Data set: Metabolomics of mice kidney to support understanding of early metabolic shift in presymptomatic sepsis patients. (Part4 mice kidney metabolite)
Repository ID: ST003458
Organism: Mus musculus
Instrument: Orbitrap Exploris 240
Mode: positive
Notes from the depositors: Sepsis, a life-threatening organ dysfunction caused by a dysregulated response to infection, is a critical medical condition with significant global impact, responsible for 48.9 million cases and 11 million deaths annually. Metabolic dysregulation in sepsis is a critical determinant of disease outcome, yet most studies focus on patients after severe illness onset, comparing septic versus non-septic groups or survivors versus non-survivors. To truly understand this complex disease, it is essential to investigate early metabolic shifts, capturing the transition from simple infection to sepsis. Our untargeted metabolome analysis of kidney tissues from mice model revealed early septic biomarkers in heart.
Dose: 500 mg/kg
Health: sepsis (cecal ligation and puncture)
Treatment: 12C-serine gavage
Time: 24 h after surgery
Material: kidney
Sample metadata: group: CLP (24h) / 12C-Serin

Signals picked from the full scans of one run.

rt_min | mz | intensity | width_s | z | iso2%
6.56 | 574.097 | 3.2e5 | 3 | - | -
6.56 | 362.207 | 2.9e5 | 3 | - | -
6.56 | 685.361 | 2.8e5 | 3 | - | -
6.57 | 364.227 | 1.3e6 | 3 | 2 | -
6.57 | 478.272 | 1.2e6 | 3 | 2 | -
6.57 | 164.074 | 8.5e5 | 3 | - | -
6.57 | 575.323 | 4.2e5 | 4 | - | -
6.57 | 764.457 | 3.7e5 | 3 | 3 | -
6.57 | 405.253 | 3.1e5 | 3 | - | -
6.57 | 496.319 | 3.0e5 | 3 | - | -
6.57 | 573.846 | 2.9e5 | 3 | - | -
6.58 | 578.359 | 1.8e6 | 3 | 2 | -
6.58 | 620.338 | 1.7e6 | 3 | 2 | -
6.58 | 132.102 | 1.5e6 | 3 | - | -
6.58 | 509.201 | 1.1e6 | 3 | - | -
6.58 | 253.152 | 1.1e6 | 3 | - | -
6.58 | 332.218 | 7.8e5 | 3 | - | -
6.58 | 598.356 | 5.5e5 | 3 | - | -
6.58 | 687.879 | 5.3e5 | 3 | - | -
6.58 | 438.725 | 5.2e5 | 2 | - | -
6.58 | 326.148 | 5.2e5 | 3 | - | -
6.58 | 461.334 | 4.2e5 | 3 | - | -
6.58 | 364.188 | 3.0e5 | 3 | - | -
6.59 | 260.161 | 1.9e6 | 3 | - | -
6.59 | 542.799 | 1.7e6 | 3 | 2 | -
6.59 | 282.143 | 1.3e6 | 3 | - | -
6.59 | 741.463 | 1.2e6 | 3 | - | -
6.59 | 475.349 | 1.1e6 | 3 | - | -
6.59 | 694.720 | 9.5e5 | 3 | 3 | -
6.59 | 487.219 | 9.5e5 | 3 | - | -
6.59 | 874.831 | 9.3e5 | 3 | - | -
6.59 | 472.326 | 7.6e5 | 3 | - | -
6.59 | 697.705 | 7.2e5 | 3 | 3 | -
6.59 | 654.026 | 6.6e5 | 3 | 3 | -
6.59 | 875.033 | 5.4e5 | 3 | - | -
6.59 | 405.177 | 5.2e5 | 3 | - | -
6.59 | 875.233 | 4.9e5 | 3 | - | -
6.59 | 729.194 | 4.6e5 | 3 | - | -
6.59 | 729.361 | 4.4e5 | 3 | - | -
6.59 | 806.946 | 3.2e5 | 3 | 2 | -
6.59 | 702.376 | 3.1e5 | 5 | - | -
6.59 | 522.339 | 3.0e5 | 3 | - | -
6.59 | 516.316 | 2.8e5 | 3 | - | -
6.59 | 382.226 | 2.8e5 | 4 | - | -
6.59 | 769.937 | 2.6e5 | 3 | 2 | -
6.60 | 430.276 | 1.8e6 | 3 | 3 | -
6.60 | 302.207 | 1.6e6 | 3 | - | -
6.60 | 651.706 | 1.0e6 | 3 | 3 | -
6.60 | 636.702 | 9.4e5 | 3 | - | -
6.60 | 500.765 | 9.1e5 | 3 | 2 | -
6.60 | 846.469 | 8.6e5 | 3 | 2 | -
6.60 | 546.387 | 8.1e5 | 3 | - | -
6.60 | 324.190 | 7.4e5 | 3 | - | -
6.60 | 346.234 | 7.2e5 | 7 | - | -
6.60 | 558.832 | 5.9e5 | 3 | - | -
6.60 | 514.372 | 5.9e5 | 3 | - | -
6.60 | 283.142 | 5.4e5 | 3 | - | -
6.60 | 637.037 | 5.3e5 | 3 | - | -
6.60 | 399.261 | 5.0e5 | 6 | - | -
6.60 | 775.410 | 3.2e5 | 3 | 3 | -
6.60 | 776.442 | 3.1e5 | 3 | - | -
6.60 | 512.623 | 2.7e5 | 3 | - | -
6.60 | 768.432 | 2.6e5 | 3 | - | -
6.60 | 465.287 | 2.5e5 | 5 | - | -
6.61 | 433.748 | 1.9e6 | 3 | 2 | -
6.61 | 358.174 | 1.9e6 | 3 | - | -
6.61 | 256.166 | 1.8e6 | 3 | - | -
6.61 | 296.158 | 1.5e6 | 3 | - | -
6.61 | 331.989 | 1.5e6 | 3 | 3 | -
6.61 | 446.240 | 1.2e6 | 3 | 1 | -
6.61 | 680.412 | 9.5e5 | 3 | 2 | -
6.61 | 454.278 | 7.6e5 | 2 | - | -
6.61 | 368.161 | 6.5e5 | 5 | - | -
6.61 | 771.432 | 5.8e5 | 3 | 1 | 72
6.61 | 497.480 | 5.8e5 | 3 | 2 | -
6.61 | 247.144 | 5.7e5 | 3 | - | -
6.61 | 171.113 | 5.5e5 | 3 | - | -
6.61 | 512.295 | 4.5e5 | 3 | - | -
6.61 | 670.414 | 4.5e5 | 3 | - | -
6.61 | 368.216 | 3.8e5 | 7 | - | -
6.61 | 797.200 | 3.4e5 | 3 | - | -
6.61 | 394.234 | 3.3e5 | 3 | - | -
6.61 | 498.341 | 2.6e5 | 9 | - | -
6.62 | 518.801 | 1.9e6 | 3 | 2 | -
6.62 | 373.281 | 1.5e6 | 3 | 1 | -
6.62 | 561.299 | 7.9e5 | 3 | - | -
6.62 | 382.245 | 7.5e5 | 3 | - | -
6.62 | 561.049 | 7.1e5 | 3 | - | -
6.62 | 510.783 | 7.0e5 | 3 | 2 | -
6.62 | 413.756 | 6.6e5 | 3 | - | -
6.62 | 496.285 | 6.5e5 | 3 | - | -
6.62 | 521.748 | 5.5e5 | 3 | - | -
6.62 | 389.240 | 4.7e5 | 3 | - | -
6.62 | 747.729 | 4.5e5 | 3 | - | -
6.62 | 477.329 | 4.2e5 | 3 | - | -
6.62 | 709.386 | 4.2e5 | 3 | - | -
6.62 | 495.767 | 4.2e5 | 3 | - | -
6.62 | 748.399 | 4.2e5 | 3 | - | -
6.62 | 411.222 | 3.8e5 | 4 | - | -
6.62 | 753.398 | 3.6e5 | 4 | - | -
